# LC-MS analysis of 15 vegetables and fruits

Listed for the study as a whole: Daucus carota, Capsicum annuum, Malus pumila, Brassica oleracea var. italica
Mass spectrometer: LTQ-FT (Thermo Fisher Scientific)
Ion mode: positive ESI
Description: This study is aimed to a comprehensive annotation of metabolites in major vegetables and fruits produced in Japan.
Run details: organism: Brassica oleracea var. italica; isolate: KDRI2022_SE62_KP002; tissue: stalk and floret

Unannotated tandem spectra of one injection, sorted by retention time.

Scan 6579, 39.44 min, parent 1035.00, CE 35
456.40  7
564.12  10
641.90  8
802.17  13
993.61  19
996.79  11
1005.24  28
1008.58  92
1011.76  38
1012.42  12
1013.84  16
1014.53  9
1016.66  100
1019.17  33

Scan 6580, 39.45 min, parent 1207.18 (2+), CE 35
1188.57  18
1367.58  12
1368.49  11
1374.10  18
1388.06  11
1399.32  20
1399.98  10
1402.66  100
1411.28  23
1422.67  40
1425.21  18
1426.11  43
1427.92  13
1428.55  18

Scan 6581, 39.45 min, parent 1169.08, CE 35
1112.03  15
1120.98  18
1136.13  15
1137.18  14
1138.19  33
1141.69  21
1144.91  65
1146.66  25
1147.57  100
1148.54  12
1150.52  83
1151.67  14
1153.31  24
1154.23  17

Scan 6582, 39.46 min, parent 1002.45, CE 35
960.80  18
968.20  16
969.22  23
974.25  32
976.33  20
981.21  57
982.15  19
983.77  100
985.16  69
986.27  39
987.01  47
988.45  53
989.27  26
991.12  40

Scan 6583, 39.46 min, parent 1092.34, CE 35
1041.74  8
1049.22  10
1057.77  30
1060.46  35
1063.00  100
1065.45  24
1066.15  11
1071.35  19
1073.51  23
1074.97  22
1076.23  25
1077.32  22
1079.62  12
1080.93  14

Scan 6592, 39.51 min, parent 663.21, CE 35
320.98  30
338.56  16
339.17  84
500.99  100
644.36  8
645.23  8

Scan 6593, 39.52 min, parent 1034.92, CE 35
372.17  43
384.22  28
580.68  30
595.44  60
688.77  31
995.16  79
1006.00  41
1009.07  47
1011.41  37
1013.60  95
1016.73  78
1017.68  33
1018.61  100
1020.59  34

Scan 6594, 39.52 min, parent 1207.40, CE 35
1125.18  8
1145.53  8
1155.04  9
1164.03  11
1176.54  21
1178.05  8
1180.96  11
1182.86  12
1185.79  66
1188.60  100
1189.67  21
1190.78  15
1192.41  10
1194.33  10

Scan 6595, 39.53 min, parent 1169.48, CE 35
1114.61  13
1131.33  29
1135.10  18
1138.05  16
1138.86  15
1139.97  23
1142.08  42
1144.79  44
1147.18  32
1148.00  93
1150.75  100
1151.74  37
1152.76  17
1155.66  22

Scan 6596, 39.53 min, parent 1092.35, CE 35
1057.90  20
1060.58  47
1062.93  100
1063.65  7
1065.50  41
1066.23  13
1067.89  13
1071.04  23
1071.66  8
1073.38  14
1074.37  25
1076.75  31
1078.11  19
1079.60  20

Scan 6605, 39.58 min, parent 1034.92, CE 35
596.12  20
757.63  20
840.09  18
909.44  18
987.43  43
1002.77  17
1012.73  48
1013.92  37
1015.76  28
1016.54  100
1017.43  57
1021.70  37
1022.60  39
1023.56  18

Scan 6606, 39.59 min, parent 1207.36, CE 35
1164.11  15
1166.58  38
1168.64  23
1169.36  41
1173.88  11
1176.18  34
1179.32  15
1185.02  49
1185.90  100
1187.86  18
1188.69  77
1189.68  15
1190.89  13
1193.02  12

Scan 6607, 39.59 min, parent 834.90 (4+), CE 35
692.16  19
779.45  39
784.17  100
808.81  26
821.72  21
876.49  14
882.47  59
925.12  26
925.85  14
987.43  33
1010.25  14
1032.39  41
1044.90  20
1058.96  30

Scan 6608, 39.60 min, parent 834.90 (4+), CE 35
692.28  21
760.60  13
784.14  23
808.94  21
821.65  11
876.64  21
882.63  100
925.35  23
987.32  23
1016.32  14
1032.63  38
1045.11  11
1050.85  16
1059.19  38

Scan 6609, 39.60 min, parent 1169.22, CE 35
1121.21  14
1132.60  11
1138.43  27
1142.33  30
1144.58  17
1147.83  100
1148.90  12
1150.17  65
1150.91  78
1152.50  20
1153.27  15
1154.16  16
1155.01  11
1156.84  19

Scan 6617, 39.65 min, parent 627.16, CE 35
303.08  61
464.45  9
465.07  100

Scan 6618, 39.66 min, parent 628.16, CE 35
200.97  9
303.07  48
304.04  35
385.05  8
416.18  8
458.35  7
465.05  33
466.14  100
488.30  15
562.42  7
592.52  10
594.39  12
609.76  16
610.52  32

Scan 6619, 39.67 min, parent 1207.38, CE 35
1136.46  9
1158.36  21
1166.86  13
1168.91  26
1169.67  8
1173.60  13
1176.35  18
1182.86  33
1184.26  8
1185.10  13
1185.95  89
1187.18  21
1188.71  100
1189.72  20

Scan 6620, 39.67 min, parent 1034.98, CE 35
354.37  29
383.29  32
401.19  24
578.58  23
977.24  100
977.85  38
986.79  78
993.86  22
1005.61  40
1007.36  68
1009.72  22
1013.43  98
1016.61  50
1018.81  92

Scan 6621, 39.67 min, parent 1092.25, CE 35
1044.73  11
1057.95  14
1060.51  66
1063.00  100
1064.19  10
1065.19  30
1065.94  21
1069.20  7
1071.09  37
1072.26  7
1073.67  45
1077.40  19
1078.24  20
1079.81  17

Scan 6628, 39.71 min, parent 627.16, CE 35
303.06  59
465.06  100

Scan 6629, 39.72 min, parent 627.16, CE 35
303.12  46
304.14  23
465.17  31
466.06  100
610.21  21
618.93  9

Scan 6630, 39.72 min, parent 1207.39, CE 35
1161.59  15
1165.94  32
1166.96  29
1169.02  49
1171.06  15
1173.44  47
1176.18  53
1177.57  21
1183.29  52
1185.31  31
1186.13  44
1188.05  77
1188.70  100
1190.06  15

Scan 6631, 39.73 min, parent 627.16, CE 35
278.29  18
303.15  66
370.04  18
465.38  27
466.30  42
467.22  40
508.76  21
539.28  21
563.92  32
568.64  29
571.07  27
592.23  31
610.46  100
611.47  64

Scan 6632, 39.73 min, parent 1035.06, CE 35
679.44  19
850.41  21
960.15  19
991.54  19
996.69  35
1001.93  25
1008.29  32
1010.03  23
1011.51  35
1015.85  74
1016.68  54
1017.56  26
1018.79  100
1021.16  26

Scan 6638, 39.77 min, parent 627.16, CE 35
303.03  56
465.04  100

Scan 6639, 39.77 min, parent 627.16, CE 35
303.05  43
304.16  38
465.11  38
466.06  100
610.31  5

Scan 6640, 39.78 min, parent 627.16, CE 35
303.08  62
304.09  49
305.16  39
339.28  8
420.68  14
464.64  22
465.47  15
466.18  37
467.16  100
482.25  10
584.58  10
610.43  34
611.44  22
618.04  15

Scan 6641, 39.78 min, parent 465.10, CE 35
303.05  100

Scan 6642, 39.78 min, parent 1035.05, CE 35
515.23  10
679.47  8
686.49  9
974.19  25
997.37  8
1008.49  52
1010.16  18
1011.42  18
1012.15  31
1013.48  13
1016.25  36
1017.00  53
1018.78  100
1023.54  10
